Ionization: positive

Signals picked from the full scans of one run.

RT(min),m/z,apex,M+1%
8.70,176.970,6.1e0,-
8.71,155.001,2.5e1,-
8.73,130.007,9.1e0,-
8.73,213.892,7.1e0,-
8.74,159.971,2.2e1,-
8.74,145.934,1.4e1,-
8.74,114.974,1.0e1,-
8.75,258.888,1.5e1,-
8.75,100.018,9.1e0,-
8.75,101.510,6.1e0,-
8.76,156.966,9.9e0,-
8.76,112.516,9.9e0,-
8.77,262.859,6.1e0,-
8.78,117.956,1.1e1,-
8.79,176.972,7.1e0,-
8.79,115.966,2.7e1,-
8.79,184.987,1.7e1,-
8.79,112.519,1.4e1,-
8.80,241.884,2.5e1,-
8.81,100.010,6.1e0,-
8.82,153.985,9.1e0,-
8.83,140.996,1.3e1,-
8.85,201.000,1.2e1,-
8.85,101.073,6.1e0,-
8.86,154.997,2.8e1,-
8.87,171.992,1.9e1,-
8.88,102.091,1.6e1,-
8.88,117.929,5.1e0,-
8.89,117.955,8.0e0,-
8.90,143.959,2.1e1,-
8.90,169.982,2.0e1,-
8.90,129.958,9.1e0,-
8.90,241.889,2.3e1,-
8.93,100.013,8.1e0,-
8.93,110.521,7.1e0,-
8.93,102.010,6.8e0,-
8.94,139.989,3.3e1,-
8.94,114.969,1.2e1,-
8.94,153.985,1.0e1,-
8.94,236.941,1.0e1,-
8.94,145.922,8.1e0,-
8.96,159.968,1.6e1,-
8.97,113.012,1.1e1,-
8.98,127.969,7.1e0,-
9.00,433.251,4.4e1,-
9.00,121.068,3.3e1,-
9.00,369.175,8.3e0,-
9.00,147.061,6.1e0,-
9.01,474.247,4.4e1,-
9.01,100.508,3.0e1,-
9.01,267.129,2.7e1,-
9.01,425.139,2.2e1,-
9.01,790.389,1.3e1,-
9.01,156.964,1.1e1,-
9.01,130.007,9.1e0,-
9.01,404.215,2.7e1,-
9.02,186.960,5.4e1,-
9.02,117.967,9.1e0,-
9.02,102.014,7.1e0,-
9.05,102.091,1.5e1,-
9.05,142.962,7.6e0,-
9.06,114.971,1.8e1,-
9.06,112.517,1.2e1,-
9.06,165.999,8.1e0,-
9.07,139.025,7.1e0,-
9.07,153.990,7.1e0,-
9.08,124.957,7.1e0,-
9.09,176.979,7.1e0,-
9.10,159.966,1.6e1,-
9.10,410.166,1.4e1,-
9.11,487.110,9.1e0,-
9.12,158.003,1.5e1,-
9.12,113.016,9.2e0,-
9.12,101.011,8.1e0,-
9.14,147.967,8.1e0,-
9.15,100.013,9.1e0,-
9.15,236.932,8.1e0,-
9.17,165.980,9.1e0,-
9.17,110.520,7.1e0,-
9.17,409.164,4.8e1,-
9.17,117.961,1.2e1,-
9.17,140.998,9.1e0,-
9.18,433.251,3.6e1,-
9.18,101.071,1.0e1,-
9.18,235.028,6.1e0,-
9.19,143.963,2.1e1,-
9.19,176.979,9.1e0,-
9.19,487.247,6.1e0,-
9.20,404.208,2.1e1,-
9.20,201.003,1.3e1,-
9.22,114.974,1.2e1,-
9.22,112.957,1.1e1,-
9.23,105.071,4.7e1,-
9.23,474.254,4.1e1,-
9.23,153.987,1.1e1,-
9.23,100.962,6.1e0,-
9.23,488.265,1.0e1,-
9.23,790.390,9.1e0,-
9.24,474.262,3.7e1,-
9.25,111.520,2.0e1,-
9.26,100.510,2.9e1,-
9.27,137.988,1.0e1,-
9.28,241.890,2.4e1,-
9.28,114.972,1.4e1,-
9.30,171.995,1.5e1,-
9.30,111.522,1.5e1,-
9.32,140.958,1.0e1,-
9.33,111.982,2.7e1,-
9.34,201.010,2.0e1,-
9.34,112.962,1.8e1,-
9.35,115.968,3.0e1,-
9.36,159.966,1.7e1,-
9.36,113.020,1.0e1,-
9.36,110.521,5.9e0,-
9.37,111.986,2.4e1,-
9.37,243.889,8.1e0,-
9.38,154.998,3.0e1,-
9.39,153.974,1.1e1,-
9.39,126.968,7.4e0,-
9.39,114.974,1.4e1,-
9.39,101.507,6.1e0,-
9.40,139.987,4.2e1,-
9.40,107.072,6.1e0,-
9.42,128.957,5.0e1,-
9.43,182.985,2.2e1,-
9.43,303.887,1.0e1,-
9.45,241.890,2.6e1,-
9.45,124.960,8.1e0,-
9.45,143.961,1.7e1,-
9.45,145.930,1.6e1,-
9.45,149.955,9.1e0,-
9.46,149.964,7.1e0,-
9.47,148.969,6.1e0,-
9.47,199.990,6.1e0,-
9.48,113.016,9.1e0,-
9.51,159.961,1.4e1,-
9.52,126.957,1.0e1,-
9.52,153.975,5.1e0,-
9.53,114.973,1.2e1,-
9.54,115.966,2.0e1,-
9.55,111.521,2.5e1,-
9.55,125.974,5.9e0,-
9.56,199.988,7.1e0,-
9.56,131.972,6.4e0,-
9.57,102.092,1.7e1,-
9.59,125.967,7.7e0,-
9.60,303.887,1.4e1,-
9.61,101.066,7.1e0,-
9.62,100.012,1.1e1,-
9.63,143.963,2.1e1,-
9.63,138.986,1.0e1,-
9.63,147.970,6.6e0,-
9.64,112.517,1.7e1,-
9.65,182.984,2.8e1,-
9.66,115.966,2.7e1,-
9.66,130.006,9.5e0,-
9.67,110.521,9.1e0,-
9.69,159.968,1.6e1,-
9.69,258.884,1.2e1,-
9.69,213.891,7.1e0,-
9.73,241.887,2.6e1,-
9.73,145.938,1.4e1,-
9.73,130.010,1.0e1,-
9.74,113.019,1.1e1,-
9.74,187.959,5.8e0,-
9.75,143.959,2.7e1,-
9.77,102.096,1.3e1,-
9.77,158.005,1.1e1,-
9.78,100.013,1.2e1,-
9.78,183.083,1.0e1,-
9.78,293.214,9.1e0,-
9.79,112.519,1.4e1,-
9.79,153.980,9.1e0,-
9.79,100.962,6.1e0,-
9.81,113.014,1.3e1,-
9.81,274.868,6.1e0,-
9.82,184.989,2.4e1,-
9.82,112.956,1.8e1,-
9.83,139.989,3.6e1,-
9.83,201.010,1.9e1,-
9.83,102.014,7.1e0,-
9.83,159.968,1.6e1,-
9.85,140.998,1.2e1,-
9.85,139.023,6.0e0,-
9.86,130.010,6.1e0,-
9.87,115.965,2.6e1,-
9.87,156.969,1.0e1,-
9.87,101.064,6.4e0,-
9.88,139.986,3.2e1,-
9.89,110.518,6.1e0,-
9.93,186.957,4.5e1,-
9.94,415.212,2.0e1,-
9.94,158.003,1.1e1,-
9.94,243.886,1.0e1,-
9.94,145.923,6.1e0,-
9.94,140.994,1.3e1,-
9.95,128.955,4.5e1,-
9.95,111.520,2.5e1,-
9.95,110.519,7.1e0,-
9.96,115.967,2.6e1,-
9.96,185.992,8.1e0,-
9.98,130.008,1.1e1,-
9.99,154.993,2.9e1,-
10.00,102.093,1.3e1,-
10.00,102.030,6.1e0,-
10.00,184.983,2.1e1,-
10.00,183.087,8.1e0,-
10.00,101.009,6.1e0,-
10.02,100.012,1.1e1,-
10.03,241.881,1.8e1,-
10.03,169.981,1.5e1,-
10.03,117.965,9.1e0,-
10.04,112.959,1.7e1,-
10.04,446.263,1.0e1,-
10.04,176.974,6.1e0,-
10.04,204.968,5.9e0,-
10.05,143.964,2.1e1,-
10.06,184.989,2.0e1,-
10.06,275.889,5.1e0,-
10.10,140.998,1.4e1,-
10.10,176.969,9.6e0,-
10.10,129.955,6.1e0,-
10.11,102.090,1.2e1,-
10.11,100.957,6.3e0,-
10.12,241.892,2.2e1,-
10.13,159.971,1.6e1,-
10.13,415.218,1.5e1,-
10.13,101.069,7.1e0,-
10.14,201.008,1.9e1,-
10.15,154.994,2.9e1,-
10.15,694.414,1.6e1,-
10.15,140.959,8.1e0,-
10.16,497.314,1.9e1,-
10.16,139.989,4.1e1,-
10.16,353.270,3.2e1,-
10.16,659.355,1.2e1,-
10.19,158.002,1.5e1,-
10.19,114.970,9.8e0,-
10.21,243.889,1.2e1,-
10.21,460.275,1.1e1,-
10.21,131.969,7.1e0,-
10.21,353.264,3.0e1,-
10.21,241.886,2.6e1,-
10.21,367.649,6.1e0,-
10.22,110.519,7.1e0,-
10.23,186.962,4.4e1,-
10.25,171.994,1.3e1,-
10.26,185.990,1.1e1,-
10.26,101.507,9.1e0,-
10.27,140.991,1.4e1,-
10.27,114.972,1.2e1,-
10.27,477.274,8.1e0,-
10.30,113.017,1.6e1,-
10.32,476.284,2.7e1,-
10.32,113.022,1.2e1,-
10.33,154.985,1.9e1,-
10.33,117.962,1.1e1,-
10.33,137.990,5.8e0,-
10.34,102.091,1.7e1,-
10.34,201.007,1.6e1,-
10.34,112.514,1.5e1,-
10.34,101.507,1.2e1,-
10.35,145.961,9.1e0,-
10.37,186.958,4.5e1,-
10.37,143.962,2.5e1,-
10.38,101.071,8.5e0,-
10.38,142.965,7.1e0,-
10.39,115.967,2.8e1,-
10.39,159.968,1.4e1,-
10.39,260.883,6.1e0,-
10.40,241.886,2.6e1,-
10.40,243.889,9.0e0,-
10.40,142.989,7.1e0,-
10.41,140.999,1.4e1,-
10.42,694.407,3.0e1,-
10.42,140.995,1.7e1,-
10.42,100.012,1.3e1,-
10.43,730.282,2.7e1,-
10.43,113.017,1.6e1,-
10.44,367.154,2.2e1,-
10.44,731.305,1.8e1,-
10.44,185.984,9.1e0,-
10.45,111.986,2.4e1,-
10.45,101.012,7.1e0,-
10.45,515.320,7.1e0,-
10.46,659.376,1.8e1,-
10.46,335.266,1.6e1,-
10.46,144.986,7.1e0,-
10.48,112.960,1.2e1,-
10.48,243.885,9.9e0,-
10.49,178.999,6.1e0,-
10.51,114.965,1.2e1,-
10.52,142.990,1.3e1,-
10.53,159.968,1.2e1,-
10.54,169.981,1.8e1,-
10.54,165.996,8.1e0,-
10.54,102.091,1.4e1,-
10.55,182.985,2.8e1,-
10.55,111.522,2.3e1,-
10.55,113.013,1.8e1,-
10.56,112.521,1.3e1,-
10.56,112.964,1.2e1,-
10.56,303.902,6.1e0,-
10.56,138.973,6.1e0,-
10.59,519.327,5.1e1,-
10.59,695.390,6.1e0,-
10.60,694.412,1.4e1,-
10.60,117.968,1.0e1,-
10.60,101.072,7.1e0,-
10.61,241.888,3.2e1,-
10.61,149.025,6.1e0,-
10.63,730.297,1.5e1,-
10.63,694.406,1.2e1,-
10.64,112.517,1.4e1,-
10.65,113.017,1.7e1,-
10.65,137.960,5.4e0,-
10.65,130.969,3.6e1,-
10.65,141.001,1.1e1,-
10.65,515.315,6.1e0,-
10.66,143.961,2.8e1,-
10.67,111.986,2.1e1,-
10.67,144.982,1.0e1,-
10.67,163.999,7.1e0,-
10.68,101.506,8.1e0,-
10.69,182.978,2.0e1,-
10.69,117.932,7.0e0,-
10.70,115.963,2.7e1,-
10.70,184.984,2.5e1,-
10.71,128.954,4.6e1,-
10.71,169.981,1.7e1,-
10.72,111.519,2.0e1,-
10.72,110.523,6.1e0,-
10.73,694.418,1.6e1,-
10.73,303.890,8.8e0,-
10.75,353.276,4.0e1,-
10.75,730.287,2.1e1,-
10.75,163.989,8.1e0,-
10.75,695.410,8.1e0,-
10.75,126.957,8.1e0,-
10.76,111.523,2.7e1,-
10.76,241.882,2.5e1,-
10.76,153.986,8.1e0,-
10.77,159.965,1.7e1,-
10.82,165.990,1.4e1,-
10.82,476.280,3.6e1,-
10.82,278.235,1.7e1,-
10.82,492.269,6.1e0,-
10.83,100.012,1.5e1,-
10.83,243.886,1.2e1,-
10.87,186.958,4.1e1,-
10.87,184.987,3.2e1,-
10.87,169.983,1.7e1,-
10.87,171.990,1.1e1,-
10.87,102.091,1.0e1,-
10.89,125.965,6.1e0,-
10.90,111.983,3.0e1,-
10.93,154.996,2.3e1,-
10.93,117.961,1.1e1,-
10.93,101.070,1.0e1,-
10.93,112.516,1.6e1,-
10.94,128.955,4.2e1,-
10.96,130.969,3.6e1,-
10.97,143.962,2.6e1,-
10.98,115.967,2.6e1,-
10.99,469.242,5.5e0,-
11.00,156.989,1.5e1,-
11.00,114.967,8.1e0,-
11.01,117.964,1.8e1,-
11.01,113.016,1.7e1,-
11.02,111.519,3.2e1,-
11.02,303.876,6.1e0,-
11.03,241.887,2.8e1,-
11.03,145.927,7.4e0,-
11.04,111.982,1.9e1,-
11.04,140.961,1.0e1,-
11.04,199.994,5.1e0,-
11.05,101.508,6.1e0,-
11.07,333.250,5.2e1,-
11.08,140.997,2.3e1,-
11.08,505.258,1.4e1,-
11.08,100.013,1.4e1,-
11.08,487.259,9.1e0,-
11.09,186.960,4.2e1,-
11.09,102.091,1.4e1,-
11.09,139.991,4.1e1,-
11.09,130.968,2.9e1,-
11.09,111.522,2.6e1,-
11.10,334.247,1.4e1,-
11.10,101.009,7.1e0,-
11.11,184.989,2.7e1,-
11.11,182.981,2.2e1,-
11.11,112.516,1.9e1,-
11.13,337.282,9.7e0,-
11.14,153.014,5.1e0,-
11.15,139.987,4.4e1,-
11.15,242.893,6.7e0,-
11.16,579.296,2.3e1,-
11.17,159.972,1.4e1,-
11.17,201.012,8.1e0,-
11.18,101.509,1.1e1,-
